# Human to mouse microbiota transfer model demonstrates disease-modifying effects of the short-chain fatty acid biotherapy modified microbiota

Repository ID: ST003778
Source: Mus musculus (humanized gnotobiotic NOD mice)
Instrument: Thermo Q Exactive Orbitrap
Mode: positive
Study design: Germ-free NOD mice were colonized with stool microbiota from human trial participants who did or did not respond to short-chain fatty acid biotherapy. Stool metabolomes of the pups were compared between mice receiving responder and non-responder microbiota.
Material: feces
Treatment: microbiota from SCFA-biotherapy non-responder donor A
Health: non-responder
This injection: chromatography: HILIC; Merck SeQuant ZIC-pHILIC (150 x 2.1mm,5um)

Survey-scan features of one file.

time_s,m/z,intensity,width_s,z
1222,392.2183,3.6e6,15,-
1222,263.1610,1.2e6,18,-
1222,276.7283,1.1e6,91,-
1223,424.2084,1.1e6,27,-
1224,280.1660,2.1e6,19,-
1224,151.6718,1.5e6,14,-
1224,351.2508,1.3e6,81,-
1224,155.1182,1.2e6,24,-
1224,399.1959,1.1e6,14,-
1224,295.1843,9.5e5,20,-
1225,312.1916,2.8e6,20,-
1225,128.9537,2.0e6,110,-
1225,326.1711,1.7e6,15,-
1225,329.1703,1.2e6,68,-
1225,305.1499,1.1e6,31,-
1225,152.1142,1.1e6,13,-
1226,151.6095,2.7e6,14,-
1226,373.1734,2.2e6,39,-
1226,151.5746,2.2e6,11,-
1226,243.1707,2.1e6,19,-
1226,322.1766,1.9e6,44,-
1226,301.1759,1.8e6,26,-
1226,245.1862,1.2e6,13,-
1227,97.9914,4.5e6,26,-
1227,325.1762,1.6e6,29,-
1227,418.2198,1.1e6,18,-
1227,166.0897,1.0e6,63,-
1228,445.2416,2.2e6,14,1
1228,244.1784,1.9e6,14,-
1228,366.2023,1.2e6,34,-
1228,242.1503,1.2e6,18,-
1228,145.1198,1.1e6,11,-
1229,356.1820,2.1e6,26,-
1229,338.1463,1.9e6,25,-
1229,276.1706,1.4e6,20,-
1230,268.1658,4.8e6,18,1
1230,151.6361,4.4e6,12,-
1230,344.1890,1.3e6,22,-
1231,151.6502,4.9e6,9,-
1231,576.2554,1.1e6,12,-
1231,399.1185,1.0e6,13,-
1232,151.6426,4.0e6,13,-
1232,224.1290,2.4e6,75,-
1232,391.2344,1.8e6,18,-
1232,340.1878,1.7e6,17,1
1232,179.1183,1.5e6,83,-
1232,217.1553,1.2e6,11,-
1232,395.2024,1.0e6,27,-
1232,421.2450,9.9e5,16,-
1232,254.1866,9.5e5,25,-
1233,149.1077,1.4e6,44,-
1233,475.3260,9.6e5,95,-
1234,327.1916,3.4e6,20,-
1234,398.2280,1.4e6,21,-
1234,296.1613,1.3e6,18,-
1235,384.2125,2.3e6,29,-
1235,383.2287,1.4e6,11,-
1235,359.1632,1.1e6,20,-
1236,201.1238,2.7e6,30,-
1236,451.2556,1.3e6,12,-
1237,153.1026,3.3e6,24,1
1237,416.2148,2.7e6,16,-
1237,293.1609,2.6e6,18,-
1237,357.2500,1.4e6,11,-
1238,302.1715,3.4e6,15,-
1238,377.2187,2.7e6,14,1
1238,407.2292,2.3e6,17,1
1238,179.1290,1.0e6,12,-
1239,251.1395,2.5e6,14,-
1239,310.1760,1.7e6,82,-
1241,341.2194,2.2e6,13,-
1243,372.2126,3.2e6,27,-
1243,324.1916,1.9e6,31,-
1243,333.1781,1.1e6,13,-
1243,355.2059,9.5e5,32,-
1244,367.2341,2.5e6,18,-
1244,250.1555,2.5e6,17,-
1244,281.1501,2.1e6,20,1
1244,316.1870,1.1e6,11,-
1245,165.1026,2.1e6,39,-
1245,371.1812,1.9e6,51,-
1245,229.1188,1.1e6,15,-
1246,416.2049,4.3e6,27,1
1246,401.2512,2.7e6,10,1
1246,316.1616,2.2e6,23,-
1246,355.1865,1.7e6,22,-
1246,200.1399,1.7e6,22,-
1246,232.0972,1.3e6,42,-
1246,361.1764,1.3e6,18,-
1246,156.1499,1.3e6,115,-
1246,481.2144,1.1e6,10,-
1246,314.1600,9.9e5,32,-
1247,411.2358,3.1e6,13,1
1248,353.1704,1.1e6,16,-
1250,352.1869,3.4e6,25,-
1250,357.2249,2.8e6,13,1
1250,413.2520,1.6e6,14,-
1250,370.1975,1.5e6,31,1
1250,278.1866,1.1e6,25,-
1250,100.0758,1.1e6,40,-
1251,116.1072,2.0e6,18,-
1251,270.1931,1.1e6,48,-
1251,115.0949,1.0e6,16,-
1252,117.1024,1.5e6,19,-
1253,123.0918,4.6e6,32,-
1253,336.1736,9.8e5,18,-
1254,270.1444,3.9e6,16,-
1254,283.1656,3.9e6,35,-
1254,287.6695,2.7e6,14,-
1254,293.1706,1.5e6,14,-
1254,255.6557,1.0e6,13,-
1254,289.1663,1.0e6,18,-
1254,236.1499,1.6e6,15,-
1255,355.2339,1.0e6,12,-
1256,298.1899,4.3e6,13,1
1256,97.9914,4.3e6,32,-
1256,301.1880,2.2e6,17,-
1256,527.2355,1.4e6,12,1
1256,401.2412,1.3e6,11,-
1256,263.1393,1.2e6,35,-
1256,266.1243,1.2e6,23,-
1256,272.1973,1.1e6,117,-
1257,323.1597,3.0e6,17,-
1257,150.1128,1.9e6,22,-
1257,405.1868,1.2e6,55,-
1257,402.2229,1.0e6,14,-
1258,341.1709,3.8e6,22,1
1258,274.2128,3.4e6,12,1
1258,266.1496,2.3e6,13,-
1258,399.1749,1.8e6,36,-
1258,403.2073,1.2e6,17,-
1258,267.1643,1.1e6,13,-
1259,216.1347,9.6e5,13,-
1260,302.1433,1.1e6,16,-
1261,362.2038,2.0e6,15,-
1261,391.2172,2.0e6,19,-
1261,444.2345,1.8e6,11,-
1263,373.1972,3.3e6,13,-
1263,429.2464,2.2e6,21,1
1263,224.1404,2.0e6,13,1
1264,262.1554,2.9e6,22,-
1264,325.1888,1.6e6,18,-
1265,97.9913,4.2e6,4,-
1266,291.1556,1.1e6,20,-
1266,210.1326,1.0e6,14,-
1267,297.1447,2.5e6,27,-
1267,435.1977,1.0e6,15,-
1268,118.0864,1.4e6,18,-
1268,244.1654,1.3e6,14,-
1270,327.1554,2.5e6,30,-
1270,309.1664,2.4e6,25,-
1270,384.2242,1.1e6,7,-
1270,383.1938,4.5e6,18,1
1270,340.1874,4.3e6,13,1
1270,147.1132,1.8e6,17,-
1270,130.0865,1.7e6,15,-
1270,134.1178,1.1e6,24,-
1270,166.1077,1.1e6,20,-
1271,398.1923,3.8e6,29,-
1271,317.0975,2.7e6,15,-
1271,386.1920,1.8e6,18,-
1271,106.0864,1.7e6,22,-
1271,286.6617,1.3e6,4,-
1272,374.1925,3.5e6,14,-
1272,425.1917,2.8e6,25,-
1272,306.1654,1.6e6,18,-
1272,324.1565,1.4e6,13,1
1273,377.2034,1.7e6,21,-
1273,213.1603,1.0e6,10,-
1275,368.1816,2.6e6,19,1
1276,136.0971,3.2e6,24,-
1276,338.1712,1.4e6,17,-
1276,348.1971,1.2e6,21,-
1277,417.1863,4.5e6,16,1
1277,437.2249,4.3e6,20,-
1277,359.1815,3.6e6,30,-
1277,296.1607,2.1e6,14,-
1277,275.1509,1.3e6,24,-
1278,404.2029,2.0e6,13,-
1278,465.2089,1.8e6,17,-
1278,252.1345,1.7e6,12,-
1278,202.1443,1.4e6,20,-
1279,256.1385,1.4e6,36,-
1279,525.2297,1.2e6,14,-
1280,416.1548,2.2e6,16,-
1282,260.1973,2.6e6,12,1
1282,442.1998,1.3e6,11,-
1283,331.1498,3.2e6,19,1
1283,407.2027,1.5e6,16,-
1283,438.2283,9.7e5,18,-
1284,123.0406,3.6e6,368,-
1284,495.2193,2.9e6,14,1
1284,327.2032,1.8e6,16,-
1284,454.2037,1.5e6,36,-
1284,357.1656,1.4e6,28,1
1284,214.1553,1.2e6,15,-
1284,155.1182,1.1e6,30,-
1284,191.1396,1.0e6,10,-
1286,415.1714,2.6e6,26,-
1286,195.1134,2.2e6,32,1
1286,259.1406,1.8e6,15,-
1287,381.1873,4.5e6,24,-
1287,437.1402,2.1e6,17,-
1288,236.1762,2.6e6,30,-
1288,421.1822,1.3e6,28,-
1288,229.1551,1.3e6,13,-
1288,115.0868,1.8e6,11,-
1288,226.1276,1.4e6,19,-
1288,377.1186,1.0e6,16,-
1290,363.1533,1.0e6,17,-
1291,389.1924,3.4e6,15,-
1291,390.1905,1.5e6,15,-
1291,132.1022,1.1e6,24,-
1293,141.1138,1.5e6,102,-
1293,229.1662,1.3e6,19,-
1293,448.2089,1.2e6,35,-
1294,97.9914,4.7e6,32,-
1294,345.1659,2.9e6,25,-
1294,387.1762,1.9e6,37,1
1294,311.1413,1.8e6,13,-
1294,330.1547,1.6e6,28,-
1294,290.1560,1.1e6,18,-
1295,328.1555,1.1e6,17,-
1296,329.1524,3.9e6,15,-
1296,303.1191,1.9e6,15,-
1296,303.2135,1.8e6,9,-
1296,303.1843,1.1e6,10,-
1297,162.0765,3.8e6,35,-
1297,343.1985,3.3e6,15,1
1297,406.1332,1.8e6,15,-
1297,400.1896,1.5e6,16,-
1298,164.1286,3.7e6,21,-
1298,361.1683,2.3e6,30,-
1298,393.1875,2.2e6,21,1
1298,375.1754,1.7e6,34,-
1299,329.1845,1.5e6,14,-
1299,238.1356,1.1e6,14,-
1300,122.0812,2.5e6,23,-
1300,252.1346,2.1e6,13,-
1300,167.1183,1.4e6,17,-
1302,423.1979,3.1e6,14,-
1302,146.1655,1.6e6,84,-
1303,274.1397,3.2e6,29,1
1303,260.1496,2.4e6,30,-
1303,273.1565,1.3e6,14,-
1303,511.2146,1.2e6,15,1
1303,211.1446,1.2e6,18,1
1304,481.2036,4.8e6,14,1
1304,276.1561,4.0e6,47,1
1304,354.1817,2.7e6,49,-
1304,181.1340,2.3e6,19,-
1304,254.1502,1.7e6,13,1
1304,270.1339,1.3e6,28,-
1306,266.1239,1.2e6,33,-
1308,117.1024,1.5e6,18,-
1308,175.1446,1.2e6,18,1
1310,152.0921,2.4e6,27,1
1313,139.0182,3.5e6,497,-
1313,285.1448,3.3e6,92,1
1313,214.1083,1.9e6,23,1
1314,453.1350,1.4e6,22,1
1314,162.9295,1.2e6,166,-
1315,97.9915,4.8e6,27,-
1316,135.0919,1.5e6,46,-
1317,290.1432,1.7e6,18,-
1317,332.1709,9.8e5,37,-
1318,319.1895,1.1e6,12,-
1321,159.1131,9.6e5,25,-
1322,189.1351,2.5e6,18,-
1322,319.1109,1.2e6,19,-
1323,345.1468,2.1e6,17,1
1324,422.1281,1.8e6,18,-
1324,327.1363,1.1e6,16,-
1325,439.1931,3.8e6,13,1
1327,337.1721,2.0e6,14,1
1327,271.1289,1.0e6,39,-
1327,216.1236,9.7e5,43,-
1328,97.9915,4.2e6,19,-
1328,275.1718,1.5e6,15,1
1330,247.1293,2.9e6,28,-
1330,226.0869,1.2e6,16,-
1331,169.0952,3.8e6,16,-
1331,129.1025,2.8e6,25,-
1331,191.1032,2.4e6,14,-
1331,304.1504,1.7e6,66,-
1331,191.0772,1.1e6,18,-
1332,155.1274,2.5e6,14,-
1334,147.1010,9.9e5,12,-
1336,358.2009,2.4e6,16,1
1339,241.1188,1.5e6,26,-
1340,201.1240,2.7e6,34,1
1344,379.1771,1.9e6,57,-
1345,348.1655,9.9e5,54,-
1361,187.1559,1.1e6,55,-
1379,235.1083,1.3e6,41,-
1382,292.1508,3.4e6,68,-
1382,146.1292,1.0e6,51,-
1388,250.1291,4.8e6,42,1
1403,175.1454,2.0e6,5,-
1403,175.0986,1.7e6,6,-
1407,176.1162,3.2e6,24,-
1407,219.1091,2.4e6,21,-
1407,175.1035,2.1e6,25,-
1408,175.0945,1.4e6,12,-
1409,158.0926,1.3e6,22,-
1409,197.1013,1.2e6,22,-
1409,130.0978,1.2e6,26,-
1411,386.2071,2.8e6,22,1
1411,116.0708,1.2e6,31,-
1415,175.1447,1.6e6,8,-
1416,232.1296,2.7e6,61,-
1416,175.1318,1.7e6,21,-
1418,175.0899,1.2e6,9,-
1428,97.9915,4.9e6,99,-
1441,115.0868,2.1e6,30,1
1445,173.1402,1.2e6,54,-
1456,310.1612,1.0e6,48,-
1466,97.9915,4.3e6,49,-
1480,202.1192,1.7e6,71,1
1510,212.0873,1.0e6,4,-
1521,161.0917,1.0e6,30,1
1543,244.1410,1.3e6,68,-
1560,97.9915,4.7e6,115,-
1582,212.0873,1.1e6,14,-
1590,172.1086,1.1e6,88,1
1593,212.0873,1.1e6,6,-
1615,214.1303,1.1e6,38,1
1615,250.0516,1.1e6,57,1
1621,128.9537,1.0e6,288,-
1624,234.0776,4.5e6,109,1
1625,317.1726,3.4e6,8,1
1626,161.0969,2.1e6,11,1
1626,277.1803,1.3e6,10,1
1626,104.0707,1.3e6,18,-
1627,165.0551,2.7e6,10,1
1627,183.0658,2.2e6,10,1
1627,294.2068,1.4e6,10,1
1628,102.0915,2.2e6,17,-
1628,196.9550,1.8e6,8,-
1628,221.1177,1.6e6,10,1
1628,296.2225,1.5e6,8,1
1628,312.2174,1.3e6,10,1
1628,203.1074,1.2e6,10,1
1628,103.0867,1.0e6,16,-
1630,171.1133,3.0e6,190,1
1630,274.9323,1.3e6,8,-
1634,349.2651,1.3e6,20,2
1634,119.0817,1.1e6,11,-
1637,194.1182,2.1e6,37,-
1644,199.1698,1.2e6,23,-
1644,238.1807,1.8e6,20,-
1644,304.2487,1.2e6,20,-
1644,100.0758,1.1e6,31,-
1644,275.1756,1.0e6,22,-
1645,497.3381,4.1e6,25,-
1645,331.2544,2.7e6,82,-
1645,217.1076,1.9e6,48,-
1645,256.1548,1.3e6,14,-
1645,327.0087,1.0e6,18,-
1646,223.0970,3.7e6,22,-
1646,177.0551,3.2e6,22,-
1646,360.1814,2.7e6,19,-
1646,192.1388,1.6e6,17,-
1646,253.1917,1.5e6,17,-
1646,238.1444,1.4e6,28,-
1646,393.3122,1.3e6,17,-
1646,155.1182,1.1e6,21,-
1647,209.1652,1.8e6,22,-
1647,234.1339,1.2e6,27,-
1647,149.1176,1.1e6,17,-
1648,149.0236,4.4e6,29,1
1648,144.1386,3.5e6,24,-
1648,383.2177,3.1e6,29,1
1648,207.1595,1.3e6,22,-
1648,498.3427,1.3e6,20,-
1648,338.3416,1.1e6,16,-
1648,254.1753,1.1e6,19,-
1648,295.2382,1.0e6,20,-
1649,279.1592,3.4e6,20,1
1649,222.1492,3.4e6,21,-
1649,340.1918,1.7e6,14,-
1649,234.1855,1.3e6,25,-
1649,453.2914,1.2e6,27,-
1649,243.2068,1.2e6,13,-
1649,365.2073,1.1e6,23,-
1649,401.2476,1.0e6,25,-
1650,228.1961,4.6e6,23,1
1650,278.2131,3.5e6,20,-
1650,172.1700,2.3e6,19,-
1650,343.1542,2.3e6,22,1
1651,227.6775,2.7e6,48,-
1651,172.1336,2.6e6,44,-
1651,452.3225,2.3e6,24,-
1651,220.1336,1.9e6,22,-
1651,453.2781,1.8e6,22,-
1651,208.1701,1.0e6,20,-
1651,171.1496,1.0e6,32,-
1651,453.4650,1.0e6,6,-
1651,340.8399,9.8e5,13,-
1652,400.2445,4.8e6,26,-
